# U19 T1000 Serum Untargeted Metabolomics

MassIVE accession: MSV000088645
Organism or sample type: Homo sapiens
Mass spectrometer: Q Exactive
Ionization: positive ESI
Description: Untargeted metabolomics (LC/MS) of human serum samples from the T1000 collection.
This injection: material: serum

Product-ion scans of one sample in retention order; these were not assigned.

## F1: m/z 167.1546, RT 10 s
84.960 ... 100%
102.970 ... 12%
120.981 ... 3%
125.987 ... 6%
128.020 ... 3%
143.997 ... 4%
167.155 ... 14%

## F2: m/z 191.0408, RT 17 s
62.982 ... 7%
80.948 ... 7%
82.945 ... 1%
84.081 ... 1%
88.022 ... 1%
88.039 ... 1%
132.988 ... 6%
134.019 ... 11%
135.003 ... 12%
146.027 ... 1%
173.030 ... 22%
174.014 ... 2%
174.034 ... 1%
174.998 ... 1%
191.041 ... 100%

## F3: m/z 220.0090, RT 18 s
62.982 ... 6%
80.948 ... 5%
82.945 ... 26%
88.998 ... 5%
90.055 ... 3%
90.977 ... 21%
101.024 ... 2%
104.993 ... 4%
115.039 ... 2%
116.993 ... 5%
120.004 ... 4%
159.051 ... 7%
160.035 ... 2%
162.050 ... 100%
163.054 ... 4%
164.030 ... 17%
177.061 ... 8%
203.053 ... 6%

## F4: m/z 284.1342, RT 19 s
64.978 ... 2%
80.948 ... 100%
82.945 ... 2%
90.977 ... 15%
148.965 ... 4%
158.964 ... 4%
163.976 ... 4%
164.030 ... 2%
164.921 ... 25%
165.991 ... 2%
166.917 ... 4%
169.986 ... 10%
197.964 ... 3%
216.923 ... 3%
224.876 ... 2%
226.045 ... 4%

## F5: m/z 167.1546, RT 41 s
84.960 ... 100%
102.970 ... 14%
120.081 ... 12%
120.981 ... 3%
121.084 ... 7%
125.987 ... 5%
128.020 ... 3%
143.997 ... 5%
146.030 ... 2%
167.155 ... 6%

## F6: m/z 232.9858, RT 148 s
58.941 ... 3%
66.889 ... 3%
74.956 ... 4%
84.960 ... 8%
91.890 ... 6%
91.893 ... 6%
125.936 ... 8%
152.915 ... 4%
153.029 ... 100%
154.033 ... 5%
175.161 ... 4%
208.955 ... 7%
232.986 ... 73%

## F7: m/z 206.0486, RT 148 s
64.970 ... 4%
76.009 ... 5%
84.960 ... 100%
86.097 ... 8%
90.977 ... 7%
102.970 ... 11%
108.065 ... 4%
110.044 ... 4%
125.987 ... 33%
143.997 ... 33%
157.038 ... 5%
167.820 ... 6%
193.902 ... 5%
197.200 ... 6%

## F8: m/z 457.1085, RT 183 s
64.982 ... 3%
75.031 ... 3%
80.948 ... 2%
90.935 ... 3%
91.891 ... 6%
104.993 ... 13%
116.061 ... 3%
118.972 ... 48%
155.022 ... 3%
170.933 ... 3%
178.993 ... 20%
187.926 ... 3%
192.146 ... 3%
221.004 ... 6%
259.094 ... 4%
262.988 ... 3%
281.076 ... 100%
282.080 ... 15%
323.087 ... 45%
324.091 ... 8%
457.107 ... 5%

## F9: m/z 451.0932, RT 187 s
56.965 ... 7%
67.889 ... 3%
142.812 ... 4%
175.044 ... 7%
193.054 ... 13%
275.059 ... 69%
276.063 ... 15%
293.070 ... 100%
294.074 ... 15%
317.069 ... 7%
361.189 ... 5%

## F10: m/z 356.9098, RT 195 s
80.948 ... 5%
85.044 ... 4%
90.977 ... 100%
102.092 ... 5%
128.939 ... 4%
141.091 ... 5%
199.060 ... 4%
220.935 ... 67%
258.816 ... 4%
288.922 ... 25%
292.679 ... 5%

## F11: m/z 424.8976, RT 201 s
56.037 ... 7%
75.921 ... 6%
80.948 ... 7%
90.977 ... 100%
91.892 ... 11%
94.071 ... 7%
107.847 ... 7%
107.969 ... 6%
218.809 ... 7%
220.935 ... 68%
288.922 ... 33%

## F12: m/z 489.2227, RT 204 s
89.060 ... 3%
91.891 ... 2%
209.911 ... 3%
267.097 ... 100%
268.100 ... 16%
269.757 ... 2%
355.046 ... 13%
405.730 ... 3%

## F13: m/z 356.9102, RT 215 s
74.097 ... 4%
77.893 ... 4%
82.945 ... 5%
90.977 ... 100%
100.076 ... 4%
169.078 ... 5%
186.026 ... 4%
209.096 ... 4%
220.935 ... 66%
288.922 ... 32%
309.200 ... 6%

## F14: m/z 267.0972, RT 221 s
58.013 ... 2%
72.937 ... 3%
90.977 ... 4%
126.999 ... 2%
130.963 ... 3%
137.881 ... 3%
183.092 ... 7%
215.851 ... 3%
267.097 ... 100%

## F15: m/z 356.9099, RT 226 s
68.923 ... 4%
80.948 ... 6%
89.060 ... 4%
90.977 ... 100%
220.935 ... 66%
260.122 ... 5%
288.923 ... 23%

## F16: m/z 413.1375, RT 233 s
51.060 ... 2%
51.908 ... 3%
53.066 ... 3%
55.950 ... 2%
67.043 ... 2%
80.948 ... 12%
83.107 ... 2%
90.977 ... 16%
91.892 ... 8%
123.042 ... 4%
135.939 ... 3%
142.939 ... 100%
220.935 ... 7%
243.999 ... 4%
265.707 ... 3%
278.895 ... 3%
328.993 ... 3%
331.961 ... 3%

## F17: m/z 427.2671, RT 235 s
59.050 ... 18%
60.026 ... 6%
72.045 ... 7%
89.060 ... 23%
90.977 ... 14%
133.907 ... 7%
133.966 ... 7%
158.863 ... 7%
191.785 ... 7%
288.921 ... 7%
300.262 ... 8%
326.070 ... 7%
356.431 ... 9%
391.801 ... 7%
427.267 ... 100%

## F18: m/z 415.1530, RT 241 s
80.948 ... 14%
90.977 ... 11%
97.025 ... 3%
125.099 ... 4%
142.939 ... 100%
158.950 ... 4%
162.020 ... 3%
201.186 ... 4%
214.117 ... 4%
220.935 ... 11%
288.923 ... 5%

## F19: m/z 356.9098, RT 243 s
82.019 ... 4%
90.977 ... 100%
201.991 ... 4%
205.110 ... 4%
220.935 ... 67%
224.741 ... 4%
288.922 ... 23%

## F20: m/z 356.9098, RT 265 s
62.026 ... 2%
70.942 ... 3%
71.947 ... 2%
74.097 ... 3%
80.948 ... 3%
82.009 ... 3%
90.977 ... 100%
97.993 ... 3%
212.875 ... 3%
220.935 ... 58%
221.938 ... 4%
233.096 ... 3%
288.922 ... 19%
351.684 ... 3%

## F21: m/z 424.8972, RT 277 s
80.948 ... 7%
90.977 ... 100%
107.849 ... 4%
180.825 ... 4%
220.935 ... 63%
288.922 ... 38%
312.107 ... 4%
320.173 ... 4%
335.198 ... 4%
350.339 ... 4%

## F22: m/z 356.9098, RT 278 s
55.892 ... 3%
60.016 ... 3%
80.948 ... 7%
90.977 ... 100%
96.008 ... 4%
103.019 ... 4%
132.860 ... 3%
220.935 ... 66%
221.938 ... 4%
249.086 ... 6%
288.922 ... 28%

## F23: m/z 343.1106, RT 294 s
105.070 ... 3%
117.070 ... 7%
161.133 ... 4%
163.021 ... 7%
165.000 ... 2%
179.016 ... 6%
189.037 ... 14%
191.016 ... 7%
193.032 ... 2%
195.032 ... 5%
204.995 ... 5%
207.011 ... 5%
213.037 ... 5%
215.052 ... 100%
216.055 ... 15%
219.068 ... 7%
223.042 ... 7%
231.047 ... 5%
233.026 ... 5%
233.050 ... 2%
233.063 ... 10%
235.078 ... 21%
241.043 ... 16%
245.027 ... 3%
247.042 ... 11%
249.058 ... 4%
251.102 ... 3%
258.095 ... 5%
260.095 ... 8%
264.069 ... 7%
279.068 ... 50%
280.071 ... 9%
281.107 ... 5%
299.117 ... 3%
302.084 ... 5%
320.095 ... 11%

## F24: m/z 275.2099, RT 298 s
80.948 ... 63%
88.076 ... 48%
90.977 ... 100%
91.890 ... 67%
91.893 ... 43%
106.087 ... 39%
113.043 ... 30%
135.914 ... 30%
157.050 ... 48%
177.073 ... 41%
207.009 ... 46%
224.088 ... 44%
275.210 ... 63%

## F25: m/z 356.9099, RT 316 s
68.019 ... 3%
80.948 ... 4%
81.031 ... 3%
90.977 ... 100%
91.892 ... 5%
158.193 ... 3%
158.997 ... 3%
198.934 ... 3%
210.058 ... 3%
220.935 ... 71%
279.975 ... 3%
288.922 ... 27%
315.178 ... 4%

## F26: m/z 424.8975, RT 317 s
80.948 ... 6%
80.994 ... 3%
90.977 ... 100%
107.936 ... 4%
158.959 ... 4%
220.935 ... 59%
256.284 ... 4%
258.167 ... 4%
288.922 ... 30%
380.418 ... 4%

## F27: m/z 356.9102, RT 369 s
68.017 ... 4%
80.948 ... 6%
90.977 ... 100%
91.891 ... 14%
124.934 ... 5%
150.002 ... 5%
153.122 ... 5%
207.819 ... 5%
220.935 ... 51%
274.948 ... 5%
288.923 ... 17%

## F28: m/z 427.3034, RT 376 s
50.017 ... 3%
64.978 ... 5%
67.067 ... 3%
78.090 ... 4%
90.977 ... 12%
91.890 ... 7%
91.893 ... 4%
152.082 ... 3%
180.827 ... 4%
276.863 ... 4%
313.277 ... 4%
327.217 ... 4%
336.965 ... 5%
361.737 ... 4%
405.315 ... 4%
421.429 ... 4%
427.303 ... 100%

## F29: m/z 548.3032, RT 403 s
51.033 ... 5%
62.921 ... 4%
65.952 ... 5%
90.977 ... 13%
119.086 ... 100%
120.089 ... 7%
133.065 ... 17%
150.031 ... 5%
211.093 ... 5%
222.227 ... 5%
236.024 ... 7%
263.126 ... 6%
293.142 ... 6%
521.956 ... 6%

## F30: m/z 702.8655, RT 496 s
51.959 ... 6%
90.977 ... 44%
158.964 ... 50%
182.987 ... 7%
185.037 ... 8%
192.185 ... 6%
226.952 ... 100%
288.058 ... 8%
358.394 ... 7%
440.047 ... 9%
472.422 ... 7%
536.144 ... 8%
691.276 ... 7%
